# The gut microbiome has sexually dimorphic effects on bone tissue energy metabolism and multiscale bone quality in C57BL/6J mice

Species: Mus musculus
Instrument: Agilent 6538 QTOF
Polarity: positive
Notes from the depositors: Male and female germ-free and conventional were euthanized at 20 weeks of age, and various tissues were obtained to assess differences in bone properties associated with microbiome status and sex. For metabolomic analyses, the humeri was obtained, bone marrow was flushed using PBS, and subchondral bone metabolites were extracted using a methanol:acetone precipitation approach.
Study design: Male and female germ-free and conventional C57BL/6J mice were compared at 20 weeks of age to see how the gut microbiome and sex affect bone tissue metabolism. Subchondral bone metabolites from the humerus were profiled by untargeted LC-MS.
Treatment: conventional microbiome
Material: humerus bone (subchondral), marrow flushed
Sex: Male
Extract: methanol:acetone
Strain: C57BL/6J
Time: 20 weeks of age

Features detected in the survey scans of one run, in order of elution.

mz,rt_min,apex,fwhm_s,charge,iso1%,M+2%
1006.759,22.86,1.9e3,5,-,-,-
198.125,22.89,3.7e3,99,-,-,-
312.033,22.89,2.3e3,16,-,-,-
161.013,22.89,1.8e3,14,-,-,-
184.883,22.91,4.2e3,18,-,-,-
922.801,22.93,2.1e3,26,-,-,-
354.886,23.00,2.3e3,12,-,-,-
886.761,23.00,2.0e3,23,-,-,-
666.822,23.02,2.7e3,49,-,-,-
410.847,23.02,2.4e3,22,-,-,-
116.102,23.05,2.9e3,19,-,-,-
284.907,23.05,2.8e3,71,-,-,-
802.797,23.05,2.2e3,50,-,-,-
213.144,23.05,2.0e3,10,-,-,-
818.770,23.05,2.0e3,46,-,-,-
336.918,23.09,7.6e3,35,-,-,-
750.783,23.09,2.6e3,26,-,-,-
625.854,23.09,2.3e3,20,-,-,-
404.905,23.11,7.1e3,40,-,-,-
488.867,23.11,6.4e3,98,-,-,-
305.154,23.14,6.2e3,79,-,-,-
1006.758,23.16,2.2e3,22,-,-,-
162.992,23.18,4.6e3,22,-,-,-
854.815,23.18,2.5e3,90,-,-,-
938.768,23.18,2.4e3,68,-,-,-
420.875,23.20,8.5e3,35,-,-,-
133.956,23.20,2.4e3,11,-,-,-
786.826,23.20,2.3e3,30,-,-,-
1074.743,23.20,1.9e3,25,-,-,-
104.958,23.23,3.7e3,71,-,-,-
1100.745,23.23,3.0e3,74,-,-,-
870.785,23.23,2.5e3,69,-,-,-
420.882,23.25,8.2e3,69,-,-,-
227.950,23.25,5.3e3,80,-,-,-
558.852,23.25,2.4e3,56,-,-,-
812.830,23.27,3.2e3,90,-,-,-
923.805,23.27,2.5e3,44,-,-,-
991.790,23.27,2.0e3,22,-,-,-
855.818,23.30,2.8e3,97,-,-,-
319.145,23.30,2.1e3,8,-,-,-
540.878,23.32,9.5e3,79,-,-,-
422.875,23.32,3.3e3,93,-,-,-
734.802,23.32,2.4e3,11,-,-,-
898.783,23.32,2.0e3,33,-,-,-
608.866,23.34,9.6e3,91,-,-,-
270.975,23.34,8.5e3,105,-,-,-
676.854,23.34,7.8e3,90,-,-,-
744.839,23.34,5.3e3,71,-,-,-
880.817,23.34,3.0e3,74,-,-,-
948.803,23.34,3.0e3,69,-,-,-
626.838,23.34,2.6e3,52,-,-,-
556.856,23.36,5.8e3,35,-,-,-
1016.789,23.36,2.4e3,23,-,-,-
922.802,23.36,2.0e3,10,-,-,-
1236.718,23.39,2.3e3,30,-,-,-
1084.776,23.39,1.7e3,20,-,-,-
336.925,23.41,7.9e3,27,-,-,-
760.812,23.41,7.4e3,87,-,-,-
1042.788,23.41,5.0e3,54,-,-,-
139.100,23.41,4.8e3,10,-,-,-
896.785,23.41,4.7e3,80,-,-,-
964.773,23.41,3.7e3,80,-,-,-
694.824,23.41,3.3e3,94,-,-,-
1032.760,23.41,3.1e3,72,-,-,-
146.978,23.43,3.2e3,80,-,-,-
104.954,23.43,3.0e3,12,-,-,-
762.809,23.43,2.7e3,84,-,-,-
1246.747,23.43,2.7e3,46,-,-,-
830.796,23.43,2.5e3,31,-,-,-
1168.730,23.43,2.4e3,52,-,-,-
624.837,23.50,6.3e3,94,-,-,-
828.802,23.50,5.5e3,94,-,-,-
692.827,23.52,8.1e3,91,-,-,-
474.934,23.52,2.4e3,25,-,-,-
268.257,23.52,2.1e3,7,-,-,-
839.831,23.52,2.0e3,34,-,-,-
1110.775,23.57,3.5e3,71,-,-,-
991.790,23.57,2.1e3,8,-,-,-
771.845,23.57,1.9e3,29,-,-,-
1178.759,23.61,2.7e3,72,-,-,-
305.154,23.64,6.3e3,75,-,-,-
231.053,23.64,2.0e3,8,-,-,-
269.985,23.64,2.0e3,12,-,-,-
161.013,23.66,2.4e3,14,-,-,-
217.103,23.68,7.7e3,11,-,-,-
124.148,23.70,4.7e3,7,-,-,-
296.289,23.70,1.9e3,14,-,-,-
252.959,23.70,1.6e3,14,-,-,-
111.088,23.73,2.2e3,15,-,-,-
104.958,23.77,3.4e3,52,-,-,-
1016.791,23.77,1.7e3,14,-,-,-
124.152,23.79,4.6e3,16,-,-,-
116.102,23.79,2.7e3,30,-,-,-
542.919,23.79,2.1e3,20,-,-,-
269.991,23.82,2.3e3,11,-,-,-
200.945,23.84,8.3e3,8,-,-,-
139.121,23.86,4.9e3,48,-,-,-
540.887,23.91,5.7e3,15,-,-,-
217.103,23.93,8.4e3,10,-,-,-
282.277,23.93,1.8e3,7,-,-,-
166.133,23.95,3.8e3,14,-,-,-
254.244,23.95,2.0e3,8,-,-,-
349.176,23.95,1.9e3,14,-,-,-
830.796,23.95,1.5e3,11,-,-,-
231.053,23.98,3.1e3,8,-,-,-
447.894,23.98,2.3e3,27,-,-,-
200.950,24.00,6.0e3,46,-,-,-
284.907,24.00,1.9e3,23,-,-,-
651.855,24.04,2.3e3,26,-,-,-
598.842,24.04,1.5e3,15,-,-,-
556.848,24.07,4.0e3,14,-,-,-
368.417,24.07,1.7e3,20,-,-,-
404.912,24.11,3.8e3,11,-,-,-
437.183,24.11,2.2e3,29,-,-,-
626.838,24.11,1.9e3,19,-,-,-
420.875,24.18,4.4e3,14,-,-,-
542.919,24.25,1.4e3,7,-,-,-
705.573,24.25,1.4e3,8,-,-,-
126.973,24.27,2.1e3,8,-,-,-
369.258,24.29,1.6e3,7,-,-,-
349.176,24.32,2.0e3,35,-,-,-
233.072,24.32,1.5e3,11,-,-,-
474.934,24.34,1.5e3,7,-,-,-
192.155,24.36,1.9e3,18,-,-,-
178.154,24.36,1.4e3,10,-,-,-
162.012,24.38,2.0e3,22,-,-,-
259.108,24.38,1.5e3,8,-,-,-
161.013,24.41,3.0e3,50,-,-,-
289.155,24.41,2.1e3,23,-,-,-
296.289,24.41,2.1e3,27,-,-,-
126.969,24.41,2.0e3,37,-,-,-
104.012,24.41,1.4e3,15,-,-,-
556.848,24.43,3.5e3,12,-,-,-
336.918,24.50,2.9e3,15,-,-,-
447.894,24.50,2.1e3,12,-,-,-
284.907,24.50,2.1e3,15,-,-,-
169.168,24.50,1.4e3,12,-,-,-
404.912,24.54,2.6e3,25,-,-,-
217.041,24.54,2.0e3,26,-,-,-
200.945,24.59,4.3e3,25,-,-,-
178.154,24.59,1.4e3,10,-,-,-
162.008,24.63,2.1e3,8,-,-,-
331.204,24.63,1.9e3,15,-,-,-
291.110,24.68,2.6e3,8,-,-,-
268.257,24.68,2.3e3,27,-,-,-
104.958,24.70,2.9e3,18,-,-,-
166.128,24.73,2.5e3,10,-,-,-
191.024,24.77,1.4e3,11,-,-,-
502.931,24.77,1.3e3,12,-,-,-
162.012,24.79,2.2e3,15,-,-,-
233.072,24.79,1.6e3,11,-,-,-
368.417,24.84,1.3e3,14,-,-,-
102.281,24.86,1.4e3,5,-,-,-
